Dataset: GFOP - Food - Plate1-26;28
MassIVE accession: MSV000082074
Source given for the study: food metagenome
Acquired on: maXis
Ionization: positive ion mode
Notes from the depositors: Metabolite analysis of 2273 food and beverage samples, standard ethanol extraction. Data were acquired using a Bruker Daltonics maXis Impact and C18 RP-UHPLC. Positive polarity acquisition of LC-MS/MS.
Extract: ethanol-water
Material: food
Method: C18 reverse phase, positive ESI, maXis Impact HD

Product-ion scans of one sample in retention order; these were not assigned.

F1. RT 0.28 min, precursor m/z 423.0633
strong (>30%): 365.1042 203.0508
medium (5-30%): 185.0411 366.1052 244.0770
weak (<5%): 204.0565 367.1090 186.0402 245.0631 233.0592

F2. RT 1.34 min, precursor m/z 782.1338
strong (>30%): 144.0797
medium (5-30%): 622.0275 161.1068 145.0811
weak (<5%): 623.0324

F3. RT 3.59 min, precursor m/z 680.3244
strong (>30%): 245.0751 286.1393 143.1166 171.1126 516.2322 328.1134 346.1235 415.1833 221.1273 120.0808
medium (5-30%): 498.2207 213.0862 645.2896 217.0800 387.1881 517.2318 229.1198 249.1213

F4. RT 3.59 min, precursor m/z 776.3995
strong (>30%): 776.3980
medium (5-30%): 755.4406 353.1817 240.0963 754.4374 756.4500 86.0961
weak (<5%): 325.1855 466.2701 770.3856 592.3834 129.0673 354.1883 770.7312 523.2879 692.8631 735.8773 659.0102

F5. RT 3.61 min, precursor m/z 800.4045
strong (>30%): 800.4045
medium (5-30%): 353.1801 240.0961 86.0962 794.3970 325.1856
weak (<5%): 354.1861 466.2711 212.1048 199.1785 129.0650 400.2258 438.2746 326.1907 794.0618 794.7263 227.1731 186.0875

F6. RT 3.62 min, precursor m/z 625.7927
strong (>30%): 623.0320 622.0300
medium (5-30%): 624.0330 540.0051 541.0075 616.7881 617.2896 477.9873
weak (<5%): 559.0183 535.7628 558.0168 478.9904 393.9724 475.9942 413.9787 617.7894 415.9705 455.9868

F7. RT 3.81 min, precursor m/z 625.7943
strong (>30%): 623.0311 622.0280
medium (5-30%): 624.0344 541.0096 540.0040 616.7844 535.7605 617.2874
weak (<5%): 559.0208 558.0165 478.9865 477.9885 393.9725 536.2618 475.9914 331.9513 455.9857 413.9760

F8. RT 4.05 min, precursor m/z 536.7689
strong (>30%): 527.7627 528.2653
medium (5-30%): 528.7687 112.0742
weak (<5%): 414.3407 529.2629 415.3422 145.0465 85.0266

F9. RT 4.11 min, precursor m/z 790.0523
strong (>30%): 120.0805 790.0526 742.3723
medium (5-30%): 741.8726 627.9742 628.3021 441.2144 217.0952 372.1927 262.1193 531.7789 742.8745 600.3022 600.8068 197.1265 784.3833 733.3509 486.2350

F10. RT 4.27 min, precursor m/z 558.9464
strong (>30%): 159.0907 136.0734
medium (5-30%): 110.0686 502.7682 160.0931 384.2101 193.0960 503.2763 254.1562 132.0764 120.0812 156.0712 187.0862
weak (<5%): 206.0827

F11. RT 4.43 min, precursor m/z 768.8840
strong (>30%): 768.8834 159.0898
medium (5-30%): 420.1518 746.8660 590.2590 136.0747 86.0949
weak (<5%): 392.1565 747.3642 430.2244

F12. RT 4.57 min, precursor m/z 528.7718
strong (>30%): 528.7698
medium (5-30%): 457.2101 520.2618 519.7642 457.7051
weak (<5%): 161.1314 416.3510 458.2075 520.7590 255.2101 145.0478 417.3564 462.7458 447.7485 126.1285

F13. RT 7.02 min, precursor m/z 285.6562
strong (>30%): 184.0714 104.1076 136.9299 198.9653
medium (5-30%): 162.9438 112.9910 118.9204 154.9403 124.9983 131.0004 210.9668 180.9586 172.9516 216.9741 163.0144 228.9737 150.0347 192.9527

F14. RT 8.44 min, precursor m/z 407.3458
strong (>30%): 184.0714 264.2663
medium (5-30%): 265.2696 185.0721 124.9981
weak (<5%): 86.0959

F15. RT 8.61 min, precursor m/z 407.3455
strong (>30%): 184.0718 264.2668
medium (5-30%): 124.9977 265.2726 185.0733
weak (<5%): 86.0993

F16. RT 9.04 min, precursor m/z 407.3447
strong (>30%): 184.0719 264.2670
medium (5-30%): 265.2724 185.0753 124.9967
weak (<5%): 86.0952 98.9836 95.0855

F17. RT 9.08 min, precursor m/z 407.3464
strong (>30%): 184.0720 264.2683
medium (5-30%): 265.2714 124.9991 86.0965
weak (<5%): 185.0759 82.0664

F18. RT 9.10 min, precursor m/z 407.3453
strong (>30%): 184.0719 264.2671
medium (5-30%): 265.2704 124.9997 185.0756
weak (<5%): 86.0958

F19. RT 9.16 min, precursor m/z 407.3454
strong (>30%): 184.0720 264.2682
medium (5-30%): 124.9997 265.2675
weak (<5%): 185.0766 86.0985 82.0645

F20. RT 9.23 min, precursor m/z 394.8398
strong (>30%): 184.0718 264.2686
medium (5-30%): 265.2708 124.9982 340.3557
weak (<5%): 185.0747

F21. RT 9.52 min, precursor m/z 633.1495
strong (>30%): 633.1500
medium (5-30%): 357.0675
weak (<5%): 355.0700 287.0060 356.0709 285.0098 225.0478 361.0241 223.0630 300.0632 299.0604 301.0558 283.0445 373.1001 227.0376 266.9957 268.9939 431.0876

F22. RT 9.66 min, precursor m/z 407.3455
strong (>30%): 184.0719 264.2679
medium (5-30%): 265.2718 124.9976 185.0761
weak (<5%): 86.0959 82.0639 266.2776

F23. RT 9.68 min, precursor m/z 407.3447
strong (>30%): 184.0718 264.2675
medium (5-30%): 265.2719 124.9985 86.0947
weak (<5%): 185.0743 82.0646

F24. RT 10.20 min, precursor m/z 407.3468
strong (>30%): 184.0726 264.2680
medium (5-30%): 265.2697 124.9995 185.0780
weak (<5%): 266.2745 82.0648

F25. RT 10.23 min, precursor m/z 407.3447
strong (>30%): 184.0717 264.2663
medium (5-30%): 265.2725 124.9998 185.0777
weak (<5%): 86.0965 186.0804

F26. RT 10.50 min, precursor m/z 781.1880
strong (>30%): 781.1882
medium (5-30%): 184.0726 357.0640 356.0709
weak (<5%): 223.0651 361.0201 299.0650 355.0698 285.0078 287.0113 301.0583 224.0606 284.8138 358.0750 372.1063 343.0117 359.0342 73.0467

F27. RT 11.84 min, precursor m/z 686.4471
strong (>30%): 686.4482
weak (<5%): 90.9751 158.9628 671.1181 670.7820 671.4579

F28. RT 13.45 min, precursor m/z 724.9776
strong (>30%): 701.9597 703.9613
medium (5-30%): 711.9560 702.9681 681.9667 724.9821 582.0117 683.9581 704.9655 622.0302 637.9516 713.9423
